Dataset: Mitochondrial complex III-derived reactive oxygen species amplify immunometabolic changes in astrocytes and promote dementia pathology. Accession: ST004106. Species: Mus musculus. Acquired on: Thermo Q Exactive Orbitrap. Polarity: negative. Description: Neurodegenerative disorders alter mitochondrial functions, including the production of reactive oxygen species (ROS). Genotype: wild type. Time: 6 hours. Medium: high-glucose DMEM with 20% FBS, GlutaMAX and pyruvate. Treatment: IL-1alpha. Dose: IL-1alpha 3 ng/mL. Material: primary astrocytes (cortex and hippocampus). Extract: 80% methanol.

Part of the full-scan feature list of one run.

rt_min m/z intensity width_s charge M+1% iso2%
7.11 207.077 4.4e4 15 - - -
7.11 382.109 3.7e4 14 - - -
7.11 244.982 2.6e4 10 - - -
7.11 316.080 2.4e4 11 - - -
7.14 232.975 6.4e4 23 - - -
7.14 190.051 4.5e4 27 - - -
7.14 132.868 3.8e4 101 - - -
7.14 236.093 3.7e4 21 - - -
7.14 360.115 3.6e4 12 - - -
7.14 181.062 2.9e4 151 - - -
7.14 141.012 2.8e4 11 - - -
7.14 346.011 2.6e4 14 - - -
7.14 154.062 2.3e4 26 - - -
7.16 254.080 2.1e5 15 1 13 38
7.16 300.106 1.7e5 12 1 10 -
7.16 138.030 4.8e4 10 - - -
7.16 169.050 2.7e4 63 - - -
7.16 195.041 2.6e4 17 - - -
7.16 330.069 2.5e4 11 - - -
7.16 409.085 2.4e4 7 - - -
7.18 507.042 4.8e4 14 - - -
7.18 437.213 3.8e4 12 - - -
7.18 159.102 2.5e4 66 - - -
7.20 303.050 3.1e4 15 - - -
7.20 143.916 2.2e4 62 - - -
7.22 349.076 3.9e4 17 - - -
7.24 130.051 3.1e5 7 - - -
7.24 201.034 6.7e4 20 - - -
7.24 140.046 2.4e4 167 - - -
7.24 153.067 2.3e4 34 - - -
7.26 202.108 1.2e5 18 - - -
7.26 248.054 7.5e4 14 - - -
7.26 138.987 7.0e4 265 - - -
7.26 330.057 3.6e4 20 - - -
7.26 180.041 3.1e4 17 - - -
7.26 168.041 3.0e4 18 - - -
7.26 262.093 2.5e4 6 - - -
7.26 450.077 2.4e4 38 - - -
7.28 196.072 2.7e5 12 1 11 -
7.28 226.075 4.1e4 14 - - -
7.28 250.051 3.0e4 11 - - -
7.28 213.186 2.4e4 58 - - -
7.28 580.114 2.3e4 31 - - -
7.28 192.103 2.3e4 19 - - -
7.28 118.030 2.2e4 56 - - -
7.28 186.077 2.2e4 11 - - -
7.30 188.046 1.8e5 19 - - -
7.30 283.164 1.5e5 15 - - -
7.30 170.079 8.2e4 15 - - -
7.30 567.187 7.1e4 11 1 43 -
7.30 485.184 6.3e4 10 1 41 -
7.30 518.108 5.7e4 38 1 33 -
7.30 425.175 4.2e4 10 - - -
7.30 84.951 3.4e4 19 - - -
7.30 294.093 3.0e4 15 - - -
7.30 650.192 2.7e4 10 - - -
7.30 249.055 2.4e4 12 - - -
7.30 627.194 2.3e4 11 - - -
7.32 496.113 1.5e5 20 1 37 28
7.32 343.172 1.3e5 11 1 27 -
7.32 190.043 5.5e4 16 - - -
7.32 94.990 4.7e4 278 - - -
7.32 147.066 3.9e4 17 - - -
7.32 141.023 3.2e4 97 - - -
7.32 452.078 3.0e4 33 - - -
7.32 228.064 3.0e4 14 - - -
7.34 414.110 2.2e5 19 1 42 28
7.34 436.104 1.2e5 19 1 31 19
7.34 82.954 1.0e5 15 - - -
7.34 167.931 3.8e4 17 - - -
7.34 175.061 2.6e4 17 - - -
7.34 173.118 2.3e4 9 - - -
7.36 148.007 7.2e4 14 - - -
7.36 227.092 5.5e4 16 - - -
7.36 138.030 5.4e4 15 - - -
7.36 649.190 3.3e4 16 - - -
7.36 579.118 3.1e4 31 - - -
7.36 153.056 2.4e4 14 - - -
7.38 178.044 2.2e4 27 - - -
7.40 556.121 3.5e4 31 - - -
7.40 329.021 2.7e4 51 - - -
7.42 578.116 6.9e4 32 - - -
7.42 169.062 6.5e4 21 - - -
7.42 141.012 3.3e4 14 - - -
7.42 150.019 3.1e4 351 - - -
7.42 136.048 2.7e4 46 - - -
7.44 638.124 2.7e4 10 - - -
7.44 208.061 2.2e4 24 - - -
7.46 121.050 2.7e5 14 1 7 -
7.46 201.016 8.3e4 45 - - -
7.46 225.024 4.0e4 14 - - -
7.46 141.011 3.7e4 200 - - -
7.49 190.072 1.5e5 14 - - -
7.51 383.029 2.7e4 66 - - -
7.51 400.996 2.6e4 21 - - -
7.53 201.017 8.5e4 29 - - -
7.53 237.992 5.3e4 144 - - -
7.53 318.993 4.0e4 102 - - -
7.53 135.945 3.1e4 40 - - -
7.53 531.004 3.0e4 16 - - -
